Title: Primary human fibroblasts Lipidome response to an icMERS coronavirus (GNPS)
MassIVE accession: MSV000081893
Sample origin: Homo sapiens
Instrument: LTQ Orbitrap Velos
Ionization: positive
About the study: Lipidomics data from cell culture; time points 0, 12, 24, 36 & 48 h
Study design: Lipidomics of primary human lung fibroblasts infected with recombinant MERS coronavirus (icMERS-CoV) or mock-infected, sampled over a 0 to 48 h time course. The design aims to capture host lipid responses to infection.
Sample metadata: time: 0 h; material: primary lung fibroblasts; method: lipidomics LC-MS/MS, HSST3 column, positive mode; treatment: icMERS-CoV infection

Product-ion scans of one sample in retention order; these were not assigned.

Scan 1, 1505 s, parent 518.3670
241.242 0.07
255.237 0.67
301.178 0.87
301.835 0.05
441.411 0.20
500.597 0.20
501.392 1.00

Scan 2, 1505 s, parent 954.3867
149.023 0.84
199.075 0.47
217.085 0.24
235.096 0.64
303.158 0.09
383.111 0.26
401.121 1.00
433.163 0.06
469.184 0.23
617.199 0.21
703.272 0.09
851.287 0.25
937.361 0.48

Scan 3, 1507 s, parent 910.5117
241.178 0.72
287.116 0.16
301.202 0.34
321.130 0.06
375.149 0.04
376.169 0.09
377.283 0.05
391.210 0.05
427.311 0.62
441.362 0.42
447.326 0.05
461.401 0.10
487.264 0.89
507.252 0.43
613.521 0.24
627.445 1.00
633.396 0.10
635.303 0.07
647.434 0.54
671.396 0.06
693.350 0.75
775.481 0.09
833.538 0.58
892.765 0.05
893.579 0.07
895.544 0.05

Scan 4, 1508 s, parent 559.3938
323.382 0.09
358.395 0.05
375.444 0.05
399.308 0.04
419.468 0.07
427.366 0.06
428.955 0.07
439.353 0.04
441.409 0.05
442.371 0.04
443.308 0.05
446.498 0.14
447.465 0.07
459.331 0.13
461.389 0.04
471.440 0.07
483.373 0.10
486.524 0.04
496.159 0.05
499.525 0.10
501.249 0.22
511.623 0.20
513.472 0.10
515.404 0.06
523.478 0.08
524.254 0.05
526.552 0.04
527.393 0.12
532.835 0.04
540.595 0.23
541.452 1.00
542.446 0.49
543.339 0.04
550.771 0.26

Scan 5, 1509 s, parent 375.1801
118.126 0.19
120.030 0.25
137.102 0.03
226.029 0.07
227.053 0.07
237.076 0.02
249.145 0.03
254.065 0.06
256.126 0.06
258.269 0.53
301.203 0.10
315.276 0.02
319.291 0.04
329.303 0.03
340.211 0.03
347.340 0.02
356.312 0.04
357.273 0.35
358.184 0.29
359.249 0.05
375.184 1.00

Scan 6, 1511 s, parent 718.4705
241.227 0.67
241.843 0.05
315.227 0.42
441.387 1.00
442.085 0.05
501.332 0.76
641.515 0.67
700.753 0.05
701.608 0.09

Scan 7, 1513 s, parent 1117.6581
227.221 0.12
310.281 0.18
315.201 0.13
359.311 0.10
505.338 0.10
533.478 0.20
621.167 0.11
627.402 0.32
631.392 0.22
648.479 0.17
667.402 0.10
669.418 0.10
673.494 0.21
689.552 0.10
691.304 0.65
696.751 0.11
711.397 0.31
775.546 0.22
790.916 0.09
811.686 0.11
817.615 0.24
831.595 0.50
839.482 0.10
877.522 1.00
893.932 0.10
916.717 0.13
969.693 0.12
982.553 0.10
996.702 0.34
998.859 0.16
1035.634 0.10
1055.973 0.12
1057.678 0.48
1071.793 0.24
1100.048 0.81
1101.121 0.14

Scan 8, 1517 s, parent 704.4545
255.236 0.36
287.132 0.26
441.346 0.28
487.295 1.00
569.433 0.06
627.474 0.28
687.487 0.05

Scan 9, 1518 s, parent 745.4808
184.119 0.14
227.144 0.10
241.279 0.10
321.185 0.09
435.489 0.09
462.398 0.27
463.363 0.15
489.413 0.11
503.405 0.09
505.271 0.10
573.782 0.09
603.777 0.10
604.653 0.20
615.259 0.11
617.616 0.28
632.635 0.19
633.594 0.16
646.603 0.09
647.589 0.12
657.563 0.11
664.957 0.09
674.646 0.09
685.566 0.15
686.523 0.12
687.562 0.43
688.433 0.11
692.921 0.11
694.202 0.09
695.557 0.10
701.611 0.11
713.534 0.32
722.118 0.10
726.695 0.18
727.664 1.00
728.732 0.88
736.850 0.59

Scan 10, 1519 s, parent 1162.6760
106.875 0.25
127.853 0.15
130.056 0.21
199.169 1.00
227.200 0.75
228.203 0.34
230.946 0.21
257.937 0.19
267.753 0.17
296.938 0.20
334.924 0.15
369.364 0.17
515.767 0.16
695.260 0.16
697.710 0.20
1157.857 0.25

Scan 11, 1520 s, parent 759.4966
149.044 0.12
184.073 1.00
185.076 0.09
221.084 0.04
225.042 0.05
281.050 0.08
282.050 0.05
299.061 0.13
300.061 0.06
359.028 0.08
360.026 0.07
416.037 0.04

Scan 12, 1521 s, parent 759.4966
184.107 0.84
185.076 0.07
281.122 0.86
282.144 0.74
283.233 0.07
299.135 0.09
341.210 0.12
342.106 0.13
355.156 0.12
356.133 0.09
415.201 0.09
416.168 0.08
427.423 0.10
429.165 0.38
430.105 0.58
503.188 0.65
504.169 1.00
559.424 0.10
605.755 0.07
609.643 0.07
629.573 0.11
641.443 0.08
661.672 0.08
665.419 0.09
674.652 0.07
699.604 0.13
700.642 0.17
701.659 0.13
713.634 0.10
715.543 0.08
727.605 0.10
732.707 0.09
740.641 0.13
741.543 0.88
742.609 0.56
747.681 0.07

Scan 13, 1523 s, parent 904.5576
241.181 0.50
301.157 0.23
315.150 0.22
427.331 0.37
441.337 0.62
501.321 0.70
627.454 1.00
629.410 0.12
641.449 0.35
687.402 0.91
755.457 0.07
769.628 0.05
827.587 0.70

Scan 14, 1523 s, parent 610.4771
149.044 0.09
221.083 0.19
239.094 0.10
281.050 0.10
283.262 0.12
285.008 0.10
299.061 0.14
309.278 0.15
310.281 0.19
311.284 0.15
355.069 1.00
400.983 0.06
415.035 0.10
489.054 0.04

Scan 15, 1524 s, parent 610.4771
309.317 0.11
310.326 0.15
311.308 0.11
355.118 0.34
592.722 0.38
593.562 1.00
610.485 0.09

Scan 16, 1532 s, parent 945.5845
383.425 0.14
425.475 0.16
455.334 0.15
659.678 0.15
705.449 0.14
710.556 0.14
783.645 0.18
787.634 0.19
795.544 0.19
803.822 0.29
809.927 0.14
823.797 0.18
827.688 0.23
828.521 0.18
830.667 0.17
843.844 0.17
846.616 0.15
850.912 0.15
857.221 0.26
868.127 0.18
879.890 0.20
882.852 0.17
887.667 0.35
899.782 0.16
901.868 0.20
907.780 0.18
909.710 0.27
912.496 0.28
913.852 0.52
917.682 0.19
918.784 0.21
921.169 0.16
926.822 0.19
927.776 1.00
928.736 0.41
936.718 0.21

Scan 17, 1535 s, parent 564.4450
309.335 0.14
310.310 0.14
547.611 0.54
548.512 1.00

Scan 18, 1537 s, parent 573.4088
253.215 0.04
255.173 0.09
269.216 0.14
283.146 0.05
285.196 0.13
293.169 0.05
305.236 0.40
309.213 0.11
323.337 0.05
327.326 0.05
425.419 0.06
439.194 0.65
443.371 0.07
456.468 0.04
457.418 0.08
487.311 0.05
497.541 0.07
499.478 0.05
501.386 0.06
513.511 0.17
514.738 0.09
515.510 0.16
527.555 0.04
537.544 0.12
541.348 0.13
553.458 0.14
554.549 0.23
555.474 1.00
556.542 0.44
557.619 0.08
564.275 0.05
565.117 0.08
573.416 0.53

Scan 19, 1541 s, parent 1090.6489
241.207 0.40
301.184 0.28
311.307 0.10
315.269 0.09
387.367 0.04
427.372 0.47
441.362 0.45
487.400 0.29
501.343 0.52
573.532 0.04
613.510 0.24
627.485 1.00
641.524 0.13
687.460 0.96
755.669 0.05
813.596 0.83
815.433 0.29
827.586 0.89
873.551 1.00
941.647 0.08
955.761 0.15
1013.759 0.73
1073.839 0.17

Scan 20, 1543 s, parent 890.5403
255.237 0.19
287.105 0.14
441.363 0.25
473.265 0.35
627.498 0.35
673.371 1.00
674.065 0.05
755.535 0.16
813.571 0.26
855.636 0.12

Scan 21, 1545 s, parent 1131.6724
241.193 0.06
310.315 0.06
383.239 0.13
427.148 0.08
429.346 0.08
469.214 0.26
471.310 0.13
478.312 0.09
575.331 0.14
577.124 0.09
662.432 0.13
705.479 0.16
724.766 0.13
788.669 0.06
791.601 0.11
805.528 0.07
810.540 0.08
873.571 0.17
891.604 0.06
896.657 0.07
897.606 0.37
913.945 0.06
941.849 0.07
947.176 0.06
992.904 0.06
1026.488 0.07
1043.710 0.07
1044.727 0.27
1045.578 1.00
1046.583 0.11
1057.834 0.06
1068.853 0.08
1070.864 0.09
1071.775 0.06
1073.808 0.09
1113.861 0.23

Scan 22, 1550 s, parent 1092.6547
241.158 0.28
242.246 0.19
301.128 0.30
302.143 0.14
427.410 0.26
428.396 0.26
429.327 0.14
441.298 0.33
442.350 0.29
443.393 0.18
487.330 0.23
488.376 0.21
489.351 0.12
501.271 0.12
502.343 0.27
503.311 0.10
627.449 0.25
628.485 0.54
629.476 0.54
642.560 0.13
687.356 0.28
688.423 0.64
689.400 0.66
813.639 0.11
814.606 0.29
815.603 0.57
816.553 0.14
817.449 0.17
827.681 0.15
828.598 0.31
829.610 0.78
874.509 0.40
875.525 1.00
957.688 0.21
1015.696 0.92
1075.878 0.10

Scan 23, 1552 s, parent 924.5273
241.153 0.87
255.192 0.09
301.131 0.31
315.141 0.22
321.139 0.10
427.328 0.27
441.338 0.64
447.252 0.04
461.267 0.38
487.349 0.08
501.268 1.00
521.342 0.46
627.461 0.47
637.428 0.05
641.481 0.71
647.443 0.61
649.380 0.10
661.544 0.27
665.407 0.10
685.375 0.10
707.374 0.76
775.512 0.05
789.418 0.08
825.638 0.04
847.545 0.78
896.492 0.05
906.771 0.13
907.654 0.09
924.541 0.15

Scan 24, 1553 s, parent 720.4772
184.037 0.04
255.203 1.00
256.203 0.86
257.198 0.33
301.155 0.34
302.160 0.33
303.141 0.18
441.330 0.14
442.382 0.23
443.376 0.22
455.406 0.18
456.379 0.35
457.375 0.31
501.307 0.27
502.334 0.62
503.312 0.77
585.440 0.04
641.541 0.05
642.502 0.31
643.500 0.81
701.594 0.07
702.691 0.23
703.494 0.30

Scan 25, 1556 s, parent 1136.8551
289.184 0.07
291.272 0.07
312.093 0.07
347.217 0.07
407.338 0.20
541.575 0.08
591.930 0.12
596.627 0.10
639.207 0.09
653.559 0.10
661.538 0.08
718.798 0.08
754.866 0.06
755.744 0.14
787.852 0.08
793.597 0.08
831.716 0.10
838.583 0.09
868.989 0.10
878.676 0.08
881.405 0.07
948.761 0.07
992.656 0.10
994.661 0.11
1036.070 0.10
1049.442 0.16
1057.922 0.07
1059.923 0.11
1076.888 0.22
1078.677 0.16
1092.029 0.11
1092.749 0.22
1101.810 0.12
1104.814 0.09
1118.450 0.15
1119.758 1.00

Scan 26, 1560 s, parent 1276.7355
287.040 0.05
301.161 0.19
373.230 0.05
427.378 0.46
441.320 0.32
473.377 0.06
487.253 0.38
501.339 0.21
573.362 0.05
613.529 0.32
615.331 0.05
627.476 0.50
641.500 0.07
673.431 0.31
687.417 0.42
755.538 0.04
759.547 0.07
799.653 0.07
801.366 0.06
813.562 0.71
815.537 0.04
827.545 0.41
873.491 1.00
941.706 0.08
999.650 0.42
1001.645 0.27
1013.678 0.76
1059.584 0.84
1060.322 0.04
1127.654 0.05
1141.781 0.17
1199.877 0.60

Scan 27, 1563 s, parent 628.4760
227.242 0.05
241.245 0.11
242.200 0.09
307.374 0.05
311.360 0.05
341.392 0.07
342.343 0.10
392.398 0.05
393.704 0.05
408.259 0.07
413.455 0.22
415.361 0.21
428.417 0.07
433.190 0.05
465.263 0.06
497.321 0.05
498.532 0.07
516.511 0.17
541.299 0.05
543.312 0.10
544.398 0.08
565.341 0.06
568.581 0.08
569.582 0.11
570.530 0.20
571.541 0.06
575.545 0.05
583.423 0.05
592.251 0.08
593.467 0.13
596.572 0.08
598.478 0.05
610.445 0.74
611.527 1.00
613.184 0.06
619.857 0.05

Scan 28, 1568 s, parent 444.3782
112.077 0.17
123.080 0.29
138.091 0.21
141.090 0.29
168.875 0.12
179.105 0.16
193.846 0.13
296.042 0.12
304.262 1.00
325.328 0.56
426.336 0.58

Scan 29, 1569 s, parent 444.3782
196.123 0.04
241.240 0.21
248.725 0.04
257.288 0.06
294.308 0.04
304.296 0.21
311.322 0.06
318.242 0.07
326.352 0.05
354.373 0.05
359.205 0.06
367.362 0.05
370.458 0.06
384.342 0.16
385.320 0.08
386.399 0.05
388.409 0.07
398.394 0.07
399.381 0.08
402.371 0.06
408.463 0.09
409.329 0.15
412.806 0.05
425.392 0.05
426.402 0.87
427.328 1.00

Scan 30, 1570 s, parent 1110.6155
241.192 0.46
255.232 0.06
287.119 0.12
301.125 0.26
315.164 0.05
321.194 0.05
387.223 0.05
427.353 0.31
441.302 0.47
461.368 0.10
487.375 0.21
501.357 0.28
507.283 0.23
521.338 0.09
613.549 0.08
615.437 0.06
627.472 0.82
633.450 0.07
641.503 0.24
647.570 0.31
673.519 0.07
687.435 1.00
707.375 0.61
813.628 0.20
827.578 0.74
833.654 0.25
835.487 0.16
847.625 0.52
893.519 0.67
961.617 0.06
975.636 0.05
1033.821 0.66
1093.051 0.14
1093.794 0.08

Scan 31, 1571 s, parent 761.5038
184.018 1.00
185.103 0.19
221.135 0.05
281.123 0.10
282.136 0.11
283.092 0.13
284.136 0.06
307.308 0.13
430.236 0.05
431.195 0.09
432.169 0.05
504.228 0.07
505.277 0.11
506.205 0.14
548.485 0.05
576.626 0.16
701.673 0.09
703.664 0.09
717.356 0.04
725.638 0.06
726.670 0.04
735.377 0.05
743.714 0.30
744.698 0.18

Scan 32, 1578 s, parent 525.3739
184.087 0.11
185.053 0.04
227.230 0.06
290.290 0.09
393.328 0.06
408.358 0.08
451.415 0.04
465.501 0.17
466.521 0.10
467.425 0.08
469.168 0.22
470.116 0.04
493.484 0.07
506.537 0.10
507.415 1.00
508.400 0.51
516.747 0.11

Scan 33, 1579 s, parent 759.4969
149.044 0.10
184.073 1.00
185.076 0.11
221.084 0.04
227.200 0.05
281.050 0.08
299.061 0.16
300.061 0.09
341.016 0.04
359.027 0.09
360.028 0.07
415.033 0.05
416.034 0.07

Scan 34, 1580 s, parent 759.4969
184.034 0.74
185.067 0.13
221.131 0.10
227.219 0.14
266.985 0.06
281.050 1.00
282.118 0.65
299.127 0.09
341.188 0.11
342.255 0.13
355.111 0.16
356.124 0.08
373.253 0.12
397.270 0.07
429.238 0.47
430.234 0.56
503.207 0.52
504.254 0.91
519.594 0.07
532.572 0.06
542.370 0.08
599.260 0.07
605.681 0.07
659.439 0.21
665.041 0.07
696.410 0.07
699.507 0.07
700.618 0.07
701.599 0.22
715.665 0.07
723.545 0.14
727.562 0.15
737.039 0.12
740.955 0.21
741.729 0.57
742.664 0.30

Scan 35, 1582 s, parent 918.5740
241.146 0.35
255.195 0.04
311.333 0.08
315.155 0.33
441.369 0.68
515.320 0.52
641.463 1.00
643.367 0.08
701.460 0.58
769.589 0.07
841.601 0.52
901.687 0.13

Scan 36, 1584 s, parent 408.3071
220.201 0.20
221.177 0.92
222.204 0.19
248.208 0.09
249.172 0.36
250.196 1.00
266.183 0.76
267.180 0.07
294.211 0.07
334.361 0.08
362.354 0.71
363.310 0.06
389.379 0.15
390.394 0.22
391.426 0.06
406.339 0.24

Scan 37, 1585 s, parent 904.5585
255.227 0.32
287.161 0.11
301.185 0.12
441.368 0.22
455.374 0.20
487.313 0.52
627.503 0.11
641.522 0.41
687.426 1.00
769.542 0.12
827.604 0.34

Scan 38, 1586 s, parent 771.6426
184.102 0.11
386.454 0.15
434.364 0.10
467.525 0.18
563.405 0.11
565.461 0.10
577.506 0.11
597.563 0.14
601.465 0.09
630.687 0.22
641.550 0.30
647.771 0.11
656.798 0.12
659.487 0.31
668.449 0.27
673.719 0.11
677.731 0.09
682.864 0.10
686.346 0.09
694.670 0.09
700.107 0.09
711.729 0.25
712.846 0.18
713.725 0.29
715.829 0.12
718.520 0.10
736.504 0.10
738.955 0.12
739.661 0.15
740.709 0.14
753.620 1.00
754.694 0.72
756.521 0.25
757.606 0.12
760.542 0.13
762.881 0.24

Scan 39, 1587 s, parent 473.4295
228.237 0.05
231.191 0.05
233.209 0.05
244.261 0.06
273.274 0.05
287.166 0.05
305.240 0.06
309.341 0.05
329.323 0.05
347.335 0.08
361.277 0.06
363.446 0.04
385.361 0.06
413.402 0.13
414.331 0.08
415.407 0.10
417.409 0.40
427.456 0.05
437.451 0.07
438.347 0.05
441.462 0.09
445.377 0.08
455.408 1.00
456.357 0.35
457.519 0.04

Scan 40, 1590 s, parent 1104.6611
241.166 0.32
255.120 0.08
301.210 0.16
311.287 0.19
315.130 0.18
387.320 0.04
401.190 0.05
427.372 0.20
441.334 0.72
501.269 0.55
515.375 0.18
587.381 0.06
627.457 0.60
641.553 0.63
701.394 0.80
827.577 1.00
829.572 0.21
841.580 0.41
887.496 0.91
955.685 0.10
969.671 0.06
1026.831 0.06
1027.659 0.73
1086.840 0.05
1087.744 0.07
